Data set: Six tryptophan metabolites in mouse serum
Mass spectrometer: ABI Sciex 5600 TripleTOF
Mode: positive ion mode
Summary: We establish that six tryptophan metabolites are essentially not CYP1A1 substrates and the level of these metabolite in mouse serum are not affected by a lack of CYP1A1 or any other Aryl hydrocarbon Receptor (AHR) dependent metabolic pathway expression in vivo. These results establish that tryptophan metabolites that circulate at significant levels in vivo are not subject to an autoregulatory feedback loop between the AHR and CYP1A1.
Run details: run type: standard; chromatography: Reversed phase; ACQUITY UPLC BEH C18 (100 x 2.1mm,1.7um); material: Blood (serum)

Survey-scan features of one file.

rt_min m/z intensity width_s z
0.60 441.2979 7.7e1 19 -
0.60 169.0466 6.8e1 19 -
0.60 81.0696 6.7e1 36 -
0.64 294.8634 3.2e2 38 -
0.64 309.8448 2.4e2 12 -
0.64 193.9195 1.9e2 19 -
0.64 309.2310 1.8e2 21 -
0.64 271.1150 1.5e2 21 -
0.64 171.0997 9.5e1 17 -
0.64 203.9207 7.6e1 24 -
0.64 167.1055 6.3e1 12 -
0.64 519.1398 4.4e1 19 -
0.68 445.1192 1.2e2 38 -
0.68 303.8551 8.5e1 21 -
0.68 361.2367 4.6e1 24 -
0.71 298.8557 1.3e2 24 -
0.71 144.9847 9.5e1 14 -
0.71 134.9417 9.3e1 36 -
0.71 411.7589 5.4e1 12 -
0.75 183.9650 5.4e1 43 -
0.79 194.1177 6.2e2 10 -
0.79 293.1954 1.7e2 19 -
0.79 368.2694 1.3e2 24 -
0.79 278.8940 1.3e2 31 -
0.79 369.1964 1.0e2 31 -
0.79 445.2760 1.0e2 48 -
0.79 387.1975 8.6e1 24 -
0.79 139.0753 4.9e1 19 -
0.83 234.0969 2.0e2 12 -
0.83 304.8915 1.9e2 19 -
0.83 239.2382 1.4e2 7 -
0.83 287.1461 1.4e2 31 -
0.83 132.9296 1.3e2 12 -
0.83 395.2658 1.3e2 29 -
0.83 109.9428 1.1e2 10 -
0.83 171.0628 9.1e1 24 -
0.83 155.9723 8.7e1 38 -
0.83 179.1059 7.7e1 24 -
0.83 124.0725 7.7e1 21 -
0.83 245.0763 7.2e1 31 -
0.87 84.9594 1.1e3 12 -
0.87 122.9638 3.6e2 29 -
0.87 61.0072 3.0e2 12 -
0.87 256.0796 2.0e2 12 -
0.87 67.0215 1.8e2 29 -
0.87 230.8899 1.7e2 14 -
0.87 214.9172 1.7e2 12 -
0.87 247.8930 1.7e2 17 -
0.87 392.8177 1.2e2 57 -
0.87 376.8313 9.6e1 21 -
0.87 382.7866 9.4e1 26 -
0.87 322.8683 8.3e1 59 -
0.87 54.4970 8.3e1 17 -
0.87 467.3209 7.8e1 29 -
0.87 475.2885 5.5e1 24 -
0.91 125.9858 3.2e2 19 -
0.91 56.9647 2.8e2 10 -
0.91 62.0241 6.5e1 26 -
0.99 293.1987 1.2e2 43 -
0.99 336.1266 1.1e2 59 -
0.99 81.9369 1.0e2 33 -
0.99 177.1338 7.3e1 14 -
0.99 429.2466 7.1e1 24 -
0.99 241.0710 7.1e1 17 -
0.99 91.0140 5.3e1 26 -
1.03 447.2935 3.1e2 10 -
1.03 82.9960 2.3e2 21 -
1.03 172.9562 2.2e2 12 -
1.03 376.8398 1.8e2 19 -
1.03 185.1156 1.5e2 19 -
1.03 241.8844 1.4e2 31 -
1.03 272.8774 1.3e2 36 -
1.03 296.8608 1.3e2 24 -
1.03 235.1691 1.2e2 17 -
1.03 316.1795 1.2e2 26 -
1.03 209.9400 1.0e2 43 -
1.03 459.2583 9.8e1 12 -
1.03 314.8268 8.1e1 12 -
1.03 341.0969 6.3e1 19 -
1.03 158.1540 5.8e1 36 -
1.07 178.1229 1.5e2 26 -
1.07 80.0493 1.3e2 17 -
1.07 223.9892 6.8e1 24 -
1.07 327.1776 6.7e1 24 -
1.07 310.8497 5.2e1 14 -
1.11 140.0675 3.4e2 12 -
1.11 55.0076 2.7e2 10 -
1.11 276.1186 1.1e2 21 -
1.11 210.9271 8.7e1 12 -
1.11 277.8590 6.2e1 12 -
1.11 121.9694 4.7e1 24 -
1.15 68.9932 2.3e2 26 -
1.19 234.9453 8.0e1 12 -
1.19 130.1584 7.7e1 43 -
1.19 83.9965 6.4e1 33 -
1.19 332.2116 6.3e1 24 -
1.19 80.9459 6.1e1 17 -
1.23 313.1622 2.8e2 24 -
1.23 392.2903 2.8e2 19 -
1.23 140.9941 2.1e2 19 -
